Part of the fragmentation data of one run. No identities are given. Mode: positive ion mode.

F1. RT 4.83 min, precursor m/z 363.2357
+++ [> 50 %]: [211.1554, 299.1938, 315.1985, 316.1814, 323.1264, 341.1386, 361.1747, 361.2354]
++ [15–50 %]: [157.0862, 191.0736, 211.0600, 257.1062, 328.2548, 345.2339]

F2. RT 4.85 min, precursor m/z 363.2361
+++ [> 50 %]: [137.1038, 189.1228, 197.1007, 275.2104, 285.1834, 302.1925, 307.1581, 307.2678, 316.1814, 325.1669, 326.6523, 341.1391, 343.1890, 361.1636]

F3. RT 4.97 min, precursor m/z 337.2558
+++ [> 50 %]: [123.1166, 137.0591, 234.1457, 335.2186]
++ [15–50 %]: [131.9541, 159.0799, 197.1113, 235.1534, 277.1742, 286.1682, 293.1212, 297.1416, 315.1623, 328.1566]

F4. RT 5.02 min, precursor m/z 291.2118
+++ [> 50 %]: [160.1315]
++ [15–50 %]: [113.0604, 147.0761, 164.1260, 209.1577, 220.9258, 222.1105, 238.7403, 240.0982, 270.9205, 272.1227, 273.2144, 275.2119, 289.0660]

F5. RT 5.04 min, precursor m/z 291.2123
+++ [> 50 %]: [158.1160, 160.1339, 273.2155]
++ [15–50 %]: [116.1084, 140.1084, 144.1060, 145.1011, 189.0445, 204.0970, 214.9243, 245.1532, 271.1754, 274.2316, 289.2219]

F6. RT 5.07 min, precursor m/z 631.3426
+++ [> 50 %]: [196.1326, 573.3409, 595.3234]
++ [15–50 %]: [166.1205, 168.1419, 197.1359, 253.1517, 270.0823, 271.0802, 296.1865, 306.0640, 318.2431, 325.2128, 361.1854]

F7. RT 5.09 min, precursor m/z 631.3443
+++ [> 50 %]: [148.0535, 168.1379, 196.1327, 296.1802, 538.3676, 559.3452, 573.3433, 574.3409, 575.3394, 595.3203]
++ [15–50 %]: [197.1317, 235.1366, 325.2157, 537.3689]

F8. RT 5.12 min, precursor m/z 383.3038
+++ [> 50 %]: [123.0846, 181.9569, 226.2332, 291.2198, 311.3207, 318.1627, 351.2507, 363.2561, 365.2730, 366.2688, 367.2648, 381.2156, 381.2658, 381.3004]

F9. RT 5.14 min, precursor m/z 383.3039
+++ [> 50 %]: [113.0191, 255.1487, 351.2510, 352.2536]
++ [15–50 %]: [87.0934, 139.0807, 221.1971, 260.1219, 278.1669, 309.2444, 350.2428, 365.1486, 365.2653, 381.2564]

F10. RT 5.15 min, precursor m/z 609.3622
+++ [> 50 %]: [266.0711, 268.0676]
++ [15–50 %]: [196.1320, 238.0781, 240.0726, 269.0700, 592.2878, 594.2897]
+ [≤ 15 %]: [239.0818, 267.0734, 379.1553, 399.1616, 593.2994, 595.2920]

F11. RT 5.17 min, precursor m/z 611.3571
+++ [> 50 %]: [266.0718, 268.0679]
++ [15–50 %]: [196.1318, 238.0745, 379.1528, 592.2912, 594.2892]
+ [≤ 15 %]: [240.0734, 267.0729, 269.0715, 270.0670, 593.2961, 595.2917, 596.2978]

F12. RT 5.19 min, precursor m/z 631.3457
+++ [> 50 %]: [196.1329, 573.3416, 595.3258]
++ [15–50 %]: [166.1212, 168.1384, 252.0738, 270.0876, 325.2142, 361.1870, 537.3635, 559.3483, 574.3458, 575.3376, 596.3269]

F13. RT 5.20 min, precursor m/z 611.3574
+++ [> 50 %]: [266.0711, 268.0675]
++ [15–50 %]: [196.1328, 238.0757, 240.0741, 267.0738, 592.2932, 593.2937, 594.2911]
+ [≤ 15 %]: [269.0704, 270.0659, 379.1569, 381.1471, 595.2944]

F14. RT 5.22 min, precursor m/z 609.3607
+++ [> 50 %]: [266.0709]
++ [15–50 %]: [196.1320, 238.0755, 268.0676, 592.2909, 594.2932]
+ [≤ 15 %]: [197.1341, 239.0773, 240.0738, 267.0729, 269.0685, 270.0628, 379.1562, 593.2933]

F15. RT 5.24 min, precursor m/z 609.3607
+++ [> 50 %]: [266.0715, 268.0688]
++ [15–50 %]: [196.1329, 238.0751, 592.2938, 594.2885]
+ [≤ 15 %]: [240.0724, 267.0732, 269.0734, 270.0655, 379.1534, 381.1541, 593.2950, 595.2902]

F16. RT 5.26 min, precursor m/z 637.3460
+++ [> 50 %]: [634.3013, 635.2939]
++ [15–50 %]: [196.1337, 576.3392, 633.2974]
+ [≤ 15 %]: [166.1239, 254.0738, 292.0461, 537.3665, 574.3423, 575.3362, 597.3163, 598.3288, 635.3871]

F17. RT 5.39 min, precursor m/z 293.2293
+++ [> 50 %]: [160.1325]
++ [15–50 %]: [149.0258, 291.1937]
+ [≤ 15 %]: [112.0781, 140.1010, 142.1209, 177.1729, 204.1108, 205.1185, 217.0787, 219.0299, 273.2133, 291.1609, 291.2398]

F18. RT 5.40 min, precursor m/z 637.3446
+++ [> 50 %]: [634.2977, 635.2948]
++ [15–50 %]: [166.1214, 196.1299, 560.3520, 633.2996]
+ [≤ 15 %]: [204.0937, 235.1400, 236.1402, 296.1823, 326.2238, 363.1797, 575.3354, 576.3382]

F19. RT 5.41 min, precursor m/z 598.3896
+++ [> 50 %]: [244.1327]
++ [15–50 %]: [245.1349, 355.2231]
+ [≤ 15 %]: [119.0732, 134.0991, 165.1212, 200.1401, 220.1689, 229.1085, 246.1382, 258.1465, 262.1432, 356.2255, 509.2977]

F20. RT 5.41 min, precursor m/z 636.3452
+++ [> 50 %]: [633.2950]
++ [15–50 %]: [634.2981]
+ [≤ 15 %]: [166.1223, 196.1318, 212.1289, 290.0469, 559.3401, 573.3369, 574.3355, 575.3351, 576.3367, 596.3166, 597.3229, 632.2990]

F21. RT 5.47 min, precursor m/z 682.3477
+++ [> 50 %]: [371.1258, 389.1400, 636.2896]
++ [15–50 %]: [166.0968, 289.0884, 355.2238, 372.1268, 390.1388, 443.1855, 498.1913, 514.1839, 598.3374, 620.3298, 621.3357]

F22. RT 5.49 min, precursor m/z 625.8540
+++ [> 50 %]: [622.3376]
++ [15–50 %]: [623.3382]
+ [≤ 15 %]: [220.1672, 244.1320, 267.1229, 289.1605, 320.0992, 355.2221, 356.1647, 357.1667, 387.0993, 598.3453, 621.3348, 624.3373]

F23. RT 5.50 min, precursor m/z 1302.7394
+++ [> 50 %]: [620.3297]
++ [15–50 %]: [621.3325, 705.3109]
+ [≤ 15 %]: [617.3250, 620.4279, 620.7219, 622.3395, 636.3029, 700.2886, 703.2859, 704.2774, 706.3060, 707.3082, 708.2744]

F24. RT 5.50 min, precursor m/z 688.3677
+++ [> 50 %]: [620.3304]
++ [15–50 %]: [621.3361]
+ [≤ 15 %]: [210.0532, 288.1634, 333.1700, 355.1659, 355.2207, 356.1669, 482.2318, 575.4126, 617.8208, 622.3383, 623.3495, 685.2950]

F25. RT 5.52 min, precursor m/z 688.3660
+++ [> 50 %]: [620.3311]
++ [15–50 %]: [621.3347]
+ [≤ 15 %]: [221.1716, 244.1315, 266.1132, 267.1240, 355.1630, 355.2229, 356.1676, 392.2403, 498.2180, 499.2302, 622.3360, 622.4050]

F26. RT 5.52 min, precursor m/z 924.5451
+++ [> 50 %]: [244.1343, 625.3100, 625.8083, 652.2716, 922.0100]
++ [15–50 %]: [355.2207, 509.2991, 620.3304, 626.3096, 626.8079, 627.3208, 627.8142, 653.2793, 923.0187]

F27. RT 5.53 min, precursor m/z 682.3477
+++ [> 50 %]: [244.1304, 322.1278, 355.2255, 371.1283, 372.1367, 636.2922]
++ [15–50 %]: [142.0797, 307.0994, 317.0803, 353.1168, 389.1380, 390.1430, 620.3364, 637.3091]

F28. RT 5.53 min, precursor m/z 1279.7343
+++ [> 50 %]: [620.3301]
++ [15–50 %]: [621.3335, 682.3013, 683.3054, 688.3167]
+ [≤ 15 %]: [244.1329, 622.3361, 636.2960, 642.3130, 678.2849, 680.2830, 684.3026, 689.3172, 1275.6199]

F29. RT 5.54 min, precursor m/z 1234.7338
+++ [> 50 %]: [636.3044, 637.3055]
++ [15–50 %]: [638.3071]
+ [≤ 15 %]: [244.1284, 245.1378, 314.8704, 403.1371, 477.7695, 620.3287, 633.3335, 635.2626, 637.8079, 639.3091, 924.4971]

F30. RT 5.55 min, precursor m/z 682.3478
+++ [> 50 %]: [244.1346, 371.1249, 389.1383, 620.3283]
++ [15–50 %]: [103.0829, 248.1691, 289.0902, 299.0701, 307.1300, 355.2237, 408.0827, 468.1893, 514.1818, 636.2970]

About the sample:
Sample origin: Cyanobacteria
MS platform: maXis
Preparation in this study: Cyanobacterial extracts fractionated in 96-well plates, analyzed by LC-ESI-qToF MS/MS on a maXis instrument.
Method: LC-ESI-qToF MS/MS, maXis
Data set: Cyanobacteria
MassIVE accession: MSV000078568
